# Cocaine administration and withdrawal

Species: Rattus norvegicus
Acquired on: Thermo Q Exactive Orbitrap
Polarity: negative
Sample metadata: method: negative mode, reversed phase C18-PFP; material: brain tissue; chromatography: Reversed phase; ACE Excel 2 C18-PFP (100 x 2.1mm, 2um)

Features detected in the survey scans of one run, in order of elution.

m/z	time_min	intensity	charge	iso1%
362.4	6.11	9.5e3	-	-
667.8	6.11	9.2e3	-	-
534.6	6.11	8.6e3	-	-
269.3	6.11	6.3e3	-	-
735.9	6.11	6.3e3	-	-
697.6	6.11	6.0e3	-	-
307.4	6.11	5.6e3	-	-
800.2	6.11	1.9e4	-	-
935.7	6.11	1.7e4	-	-
919.4	6.11	1.4e4	-	-
957.0	6.11	1.0e4	-	-
731.2	6.11	9.0e3	-	-
691.8	6.11	8.1e3	-	-
804.8	6.11	7.0e3	-	-
704.7	6.11	6.7e3	-	-
703.7	6.11	6.6e3	-	-
802.5	6.11	6.3e3	-	-
707.3	6.11	6.0e3	-	-
656.7	6.11	5.6e3	-	-
992.5	6.12	1.2e4	-	-
929.0	6.12	1.1e4	-	-
858.8	6.12	1.1e4	-	-
686.8	6.12	1.0e4	-	-
282.4	6.12	9.8e3	-	-
308.5	6.12	7.3e3	-	-
523.5	6.12	6.2e3	-	-
898.1	6.13	2.6e4	-	-
859.6	6.13	1.9e4	-	-
953.2	6.13	1.8e4	1	95
715.6	6.13	1.5e4	-	-
957.9	6.13	1.5e4	-	-
940.0	6.13	1.3e4	1	68
730.7	6.13	1.3e4	-	-
820.4	6.13	1.2e4	-	-
689.6	6.13	1.1e4	-	-
978.3	6.13	1.1e4	-	-
694.6	6.13	9.5e3	-	-
744.6	6.13	8.8e3	-	-
668.7	6.13	7.3e3	-	-
318.6	6.13	6.2e3	-	-
